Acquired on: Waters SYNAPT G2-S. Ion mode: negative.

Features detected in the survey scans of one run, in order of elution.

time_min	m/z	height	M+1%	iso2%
1.79	348.087	6.6e2	-	-
1.80	172.061	3.6e3	-	-
1.80	509.059	3.5e3	-	-
1.80	450.102	2.9e3	-	-
1.80	403.124	2.3e3	-	-
1.80	310.096	2.2e3	-	-
1.80	159.030	2.1e3	-	-
1.80	175.060	2.1e3	-	-
1.80	487.153	1.7e3	-	-
1.80	236.058	1.6e3	-	-
1.80	350.054	1.6e3	-	-
1.80	196.061	1.3e3	-	-
1.80	314.135	1.3e3	-	-
1.80	145.013	1.3e3	-	-
1.80	349.111	1.2e3	-	-
1.80	311.123	9.3e2	-	-
1.80	230.102	8.7e2	-	-
1.80	387.091	6.8e2	-	-
1.82	395.063	4.8e3	-	-
1.82	162.022	4.5e3	-	-
1.82	109.029	4.3e3	-	-
1.82	165.055	3.0e3	-	-
1.82	333.028	2.7e3	-	-
1.82	124.039	2.6e3	-	-
1.82	246.042	2.4e3	-	-
1.82	193.034	2.2e3	-	-
1.82	124.007	1.8e3	-	-
1.82	301.139	1.7e3	-	-
1.82	227.055	1.7e3	-	-
1.82	270.108	1.5e3	-	-
1.82	352.066	1.3e3	-	-
1.82	291.106	9.2e2	-	-
1.82	178.051	6.5e2	-	-
1.82	391.123	6.3e2	-	-
1.82	423.057	5.4e2	-	-
1.84	275.113	4.0e3	-	-
1.84	313.054	3.9e3	-	-
1.84	241.034	3.8e3	-	-
1.84	131.034	3.3e3	-	-
1.84	342.082	3.2e3	-	-
1.84	206.048	3.0e3	-	-
1.84	373.076	3.0e3	-	-
1.84	359.095	2.8e3	-	-
1.84	322.095	2.6e3	-	-
1.84	215.996	2.4e3	-	-
1.84	277.119	2.4e3	-	-
1.84	281.113	2.2e3	-	-
1.84	244.082	2.0e3	-	-
1.84	148.040	1.5e3	-	-
1.84	419.028	1.5e3	-	-
1.84	273.097	7.5e2	-	-
1.87	305.033	4.4e3	-	-
1.87	291.017	3.6e3	-	-
1.87	255.991	3.5e3	-	-
1.87	307.102	3.1e3	-	-
1.87	194.045	2.8e3	-	-
1.87	264.090	2.4e3	-	-
1.87	233.102	1.1e3	-	-
1.87	231.087	1.1e3	-	-
1.87	272.022	1.1e3	-	-
1.87	366.121	1.0e3	-	-
1.88	245.011	3.6e3	-	-
1.88	332.044	2.9e3	-	-
1.88	283.986	1.7e3	-	-
1.88	214.965	1.4e3	-	-
1.90	427.018	3.2e3	-	-
1.90	278.069	2.0e3	-	-
1.90	252.978	8.7e2	-	-
1.90	321.064	7.2e2	-	-
1.90	683.107	5.8e2	-	-
1.92	137.024	4.7e3	-	-
1.92	227.103	4.3e3	-	-
1.92	270.007	4.2e3	-	-
1.92	407.064	3.0e3	16	-
1.92	216.087	2.6e3	-	-
1.92	297.054	1.7e3	-	-
1.92	608.173	1.5e3	-	-
1.92	243.134	1.4e3	-	-
1.92	347.134	1.1e3	-	-
1.92	545.060	1.1e3	-	-
1.92	210.076	7.0e2	-	-
1.92	294.100	6.7e2	-	-
1.92	433.134	5.4e2	-	-
1.92	739.138	4.3e2	-	-
1.93	152.035	4.4e3	-	-
1.93	203.997	4.2e3	-	-
1.93	369.082	4.0e3	-	-
1.93	308.116	2.7e3	-	-
1.93	302.135	1.8e3	-	-
1.93	267.097	1.6e3	-	-
1.93	280.085	1.3e3	-	-
1.93	316.048	4.1e2	-	-
1.95	162.055	2.9e3	-	-
1.95	284.124	2.6e3	-	-
1.95	206.046	2.4e3	-	-
1.95	293.077	1.7e3	-	-
1.95	281.081	9.6e2	-	-
1.97	135.044	4.4e3	-	-
1.97	309.009	2.4e3	-	-
1.97	234.078	2.3e3	-	-
1.97	264.090	2.0e3	-	-
1.97	609.146	1.7e3	-	-
1.97	380.095	1.4e3	-	-
1.97	472.982	9.7e2	-	-
1.97	204.068	7.3e2	-	-
1.97	298.002	6.5e2	-	-
1.99	593.150	4.4e3	-	-
1.99	193.035	4.1e3	-	-
1.99	244.975	3.8e3	-	-
1.99	419.191	2.9e3	-	-
1.99	333.119	2.7e3	-	-
1.99	417.101	1.4e3	-	-
1.99	319.098	1.4e3	-	-
1.99	327.073	1.3e3	-	-
1.99	389.144	1.2e3	-	-
1.99	311.077	1.0e3	-	-
1.99	302.069	8.3e2	-	-
1.99	291.053	7.3e2	-	-
2.00	149.026	4.3e3	-	-
2.00	335.134	4.2e3	-	-
2.00	148.041	3.7e3	-	-
2.00	361.113	3.7e3	-	-
2.00	175.097	3.7e3	-	-
2.00	189.076	3.2e3	-	-
2.00	447.092	3.0e3	-	-
2.00	429.103	2.7e3	-	-
2.00	403.196	2.7e3	-	-
2.00	128.034	1.6e3	-	-
2.00	322.132	1.6e3	-	-
2.00	276.090	1.5e3	-	-
2.00	165.019	1.3e3	-	-
2.00	543.044	1.2e3	-	-
2.00	509.037	1.1e3	-	-
2.00	322.094	6.5e2	-	-
2.00	395.097	6.1e2	-	-
2.00	356.062	6.0e2	-	-
2.00	189.058	5.0e2	-	-
2.00	421.045	4.6e2	-	-
2.00	631.098	3.6e2	-	-
2.02	305.033	4.9e3	-	-
2.02	343.102	3.9e3	-	-
2.02	300.017	3.2e3	-	-
2.02	415.160	3.2e3	-	-
2.02	191.019	3.0e3	-	-
2.02	234.973	2.6e3	-	-
2.02	337.149	2.0e3	-	-
2.02	150.055	2.0e3	-	-
2.02	162.022	1.9e3	-	-
2.02	377.144	1.5e3	-	-
2.02	357.081	1.5e3	-	-
2.02	209.030	1.4e3	-	-
2.02	233.102	1.3e3	-	-
2.02	136.040	1.2e3	-	-
2.02	348.111	9.0e2	-	-
2.02	392.138	8.2e2	-	-
2.02	321.083	8.1e2	-	-
2.02	111.008	7.3e2	-	-
2.02	108.045	6.6e2	-	-
2.02	143.071	6.1e2	-	-
2.05	389.180	3.9e3	28	-
2.05	457.181	3.4e3	-	-
2.05	178.983	2.7e3	-	-
2.05	445.077	2.7e3	-	-
2.05	252.087	2.5e3	-	-
2.05	269.045	2.0e3	-	-
2.05	375.085	1.6e3	-	-
2.05	263.012	1.5e3	-	-
2.05	277.037	1.5e3	-	-
2.05	431.154	1.3e3	-	-
2.05	338.127	1.2e3	-	-
2.05	231.086	1.1e3	-	-
2.05	289.038	1.1e3	-	-
2.05	607.127	8.8e2	-	-
2.05	418.177	6.9e2	-	-
2.05	147.030	6.7e2	-	-
2.07	365.143	4.8e3	-	-
2.07	350.126	4.2e3	-	-
2.07	161.043	3.5e3	-	-
2.07	358.053	2.3e3	-	-
2.07	228.087	1.7e3	-	-
2.07	307.084	1.3e3	-	-
2.07	277.085	1.3e3	-	-
2.07	261.042	1.1e3	-	-
2.07	103.003	9.9e2	-	-
2.08	229.016	4.4e3	-	-
2.08	149.060	4.3e3	-	-
2.08	292.085	4.0e3	-	-
2.08	256.975	4.0e3	-	-
2.08	356.096	2.9e3	-	-
2.08	195.065	2.6e3	-	-
2.08	387.128	2.5e3	-	-
2.08	289.001	2.0e3	-	-
2.08	253.070	1.8e3	-	-
2.08	216.087	1.7e3	-	-
2.08	290.068	1.6e3	-	-
2.08	623.123	1.4e3	-	-
2.08	290.033	1.1e3	-	-
2.08	209.044	9.9e2	-	-
2.08	523.145	6.8e2	-	-
2.08	233.978	4.9e2	-	-
2.10	191.034	3.5e3	-	-
2.10	609.144	3.2e3	-	-
2.10	323.078	2.4e3	-	-
2.10	332.079	2.4e3	-	-
2.10	368.971	2.2e3	-	-
2.10	291.016	1.7e3	-	-
2.10	511.053	1.1e3	-	-
2.10	258.133	1.1e3	-	-
2.10	159.030	6.5e2	-	-
2.10	131.035	4.5e2	-	-
2.12	383.096	3.9e3	-	-
2.12	364.015	3.6e3	25	-
2.12	131.070	3.1e3	-	-
2.12	114.091	2.8e3	-	-
2.12	429.138	2.3e3	-	-
2.12	260.023	2.2e3	-	-
2.12	415.085	1.9e3	-	-
2.12	244.027	1.9e3	-	-
2.12	413.143	1.6e3	-	-
2.12	565.154	1.4e3	-	-
2.12	145.013	1.3e3	-	-
2.12	504.063	1.2e3	-	-
2.12	339.154	7.6e2	-	-
2.12	318.064	6.7e2	-	-
2.12	262.073	4.3e2	-	-
2.12	342.166	4.0e2	-	-
2.13	167.034	4.7e3	-	-
2.13	189.112	2.4e3	-	-
2.13	200.091	1.7e3	-	-
2.13	654.107	1.5e3	-	-
2.13	277.001	1.4e3	-	-
2.13	369.081	1.3e3	-	-
2.13	252.983	1.2e3	-	-
2.13	821.285	1.0e3	-	-
2.13	169.013	1.0e3	-	-
2.13	216.123	8.1e2	-	-
2.13	251.055	7.9e2	-	-
2.13	345.116	7.8e2	-	-
2.13	363.126	7.5e2	-	-
2.13	187.097	6.8e2	-	-
2.13	331.101	6.0e2	-	-
2.13	349.058	5.4e2	-	-
2.13	373.114	5.4e2	-	-
2.13	419.155	4.4e2	-	-
2.15	594.147	4.8e3	-	-
2.15	315.017	3.4e3	-	-
2.15	176.016	3.3e3	-	-
2.15	317.032	2.9e3	-	-
2.15	176.001	2.7e3	-	-
2.15	274.985	2.0e3	-	-
2.15	139.039	1.4e3	-	-
2.15	299.021	1.4e3	-	-
2.15	231.032	1.4e3	-	-
2.15	211.026	1.3e3	-	-
2.15	259.118	1.3e3	-	-
2.15	192.980	5.0e2	-	-
2.15	551.176	4.1e2	-	-
2.17	691.186	4.7e3	-	-
2.17	457.180	4.3e3	33	-
2.17	178.086	3.9e3	-	-
2.17	405.212	2.4e3	-	-
2.17	290.105	1.8e3	-	-
2.17	123.044	1.6e3	-	-
2.19	129.055	5.0e3	-	-
2.19	415.159	3.9e3	-	-
2.19	357.118	3.7e3	-	-
2.19	385.112	3.1e3	-	-
2.19	137.059	2.6e3	-	-
2.19	282.967	2.1e3	-	-
2.19	327.070	1.9e3	-	-
2.19	269.044	1.7e3	-	-
2.19	445.076	1.6e3	-	-
2.19	399.136	1.1e3	-	-
2.19	240.980	1.1e3	-	-
2.19	267.133	1.0e3	-	-
2.19	287.148	9.4e2	-	-
2.19	161.023	8.4e2	-	-
2.19	339.052	7.1e2	-	-
2.19	345.119	6.3e2	-	-
2.20	278.998	4.9e3	-	-
2.20	181.049	4.0e3	-	-
2.20	214.107	3.7e3	-	-
2.20	317.122	3.7e3	-	-
2.20	287.054	3.2e3	-	-
2.20	320.116	3.1e3	-	-
2.20	116.034	2.9e3	-	-
2.20	228.123	2.4e3	-	-
2.20	303.053	1.9e3	-	-
2.20	243.123	1.4e3	-	-
2.20	128.034	1.4e3	-	-
2.20	618.170	1.3e3	-	-
2.20	130.086	1.2e3	-	-
2.20	399.092	8.8e2	-	-
2.20	152.010	8.3e2	-	-
2.20	304.049	7.0e2	-	-
2.20	304.085	6.0e2	-	-
2.23	301.037	4.9e3	-	-
2.23	480.002	3.8e3	-	-
2.23	363.164	3.2e3	-	-
2.23	647.172	1.8e3	-	-
2.23	495.974	1.7e3	-	-
2.23	486.113	1.2e3	-	-
2.23	403.158	1.1e3	-	-
2.23	272.990	8.8e2	-	-
2.23	123.008	6.4e2	-	-
2.25	431.191	4.8e3	-	-
2.25	389.179	4.2e3	-	-
2.25	678.185	4.1e3	-	-
2.25	462.966	3.5e3	-	-
2.25	340.092	2.6e3	-	-
2.25	327.107	2.2e3	-	-
2.25	291.957	1.4e3	-	-
2.25	254.980	1.2e3	-	-
2.25	630.185	9.8e2	-	-
2.25	513.069	9.8e2	-	-
2.25	590.152	9.6e2	-	-
2.25	157.013	6.7e2	-	-
2.27	212.470	1.2e3	-	-
2.27	212.450	1.1e3	-	-
2.27	343.100	9.8e2	-	-
2.27	239.056	7.8e2	-	-
2.27	212.370	7.4e2	-	-
2.27	212.430	7.1e2	-	-
2.28	377.143	1.8e3	-	-
2.28	413.089	1.5e3	-	-
2.28	270.007	1.1e3	-	-
2.28	212.384	8.8e2	-	-
2.28	271.060	6.1e2	-	-
2.28	120.044	5.2e2	-	-
2.28	529.063	5.0e2	-	-
2.30	286.001	3.1e3	11	-
2.30	294.100	2.4e3	-	-
2.30	378.156	1.9e3	-	-
2.30	318.100	1.9e3	-	-
2.30	207.065	1.6e3	-	-
2.30	212.415	8.4e2	-	-
2.30	187.006	8.3e2	-	-
2.30	334.131	5.4e2	-	-
2.32	305.069	2.9e3	-	-
2.32	248.095	2.3e3	-	-
2.32	465.987	1.4e3	-	-
2.32	329.086	9.2e2	-	-
2.32	481.961	4.9e2	-	-
2.32	163.075	4.6e2	-	-
2.32	256.976	4.5e2	-	-
2.32	351.017	4.5e2	-	-
2.32	244.026	3.8e2	-	-
2.33	672.101	4.7e3	-	-
2.33	449.107	4.2e3	26	-
2.33	417.175	3.5e3	18	-
2.33	333.083	2.6e3	-	-
2.33	549.252	2.2e3	-	-
2.33	397.112	1.8e3	-	-
2.33	263.022	1.7e3	-	-
2.33	376.142	1.7e3	-	-
2.33	349.058	1.7e3	-	-
2.33	461.071	1.2e3	-	-
2.33	375.164	1.2e3	-	-
2.33	614.187	8.4e2	-	-
2.33	304.121	6.6e2	-	-
2.33	260.113	6.0e2	-	-
2.35	405.211	3.1e3	-	-
2.35	321.153	2.4e3	-	-
2.35	153.019	2.2e3	-	-
2.35	290.105	1.8e3	-	-
2.35	337.149	1.7e3	-	-
2.35	297.060	1.3e3	-	-
2.35	383.136	9.0e2	-	-
2.35	121.029	8.4e2	-	-
2.35	330.097	6.3e2	-	-
2.35	242.102	4.5e2	-	-
2.37	261.042	2.9e3	-	-
2.37	190.050	2.3e3	-	-
2.37	352.143	2.0e3	-	-
2.37	331.138	1.7e3	-	-
2.37	365.180	1.2e3	-	-
2.37	181.013	1.2e3	-	-
2.37	277.092	8.1e2	-	-
2.37	317.032	5.6e2	-	-
2.37	367.101	5.3e2	-	-
2.37	415.133	5.1e2	-	-
2.37	610.144	3.5e2	-	-
2.39	353.032	3.5e3	21	-
2.39	389.180	2.0e3	-	-
2.39	419.189	1.9e3	-	-
2.39	169.086	1.8e3	-	-
2.39	308.076	1.8e3	-	-
2.39	162.022	1.4e3	-	-
2.39	285.133	1.4e3	-	-
2.39	374.131	7.7e2	-	-
2.39	336.111	7.3e2	-	-
2.39	107.049	6.7e2	-	-
2.39	152.035	6.2e2	-	-
2.39	595.167	5.5e2	-	-
2.39	229.016	5.1e2	-	-
2.39	209.082	3.8e2	-	-
2.41	289.037	2.7e3	27	-
2.41	157.049	1.2e3	-	-
2.41	228.087	9.6e2	-	-
2.41	272.150	8.8e2	-	-
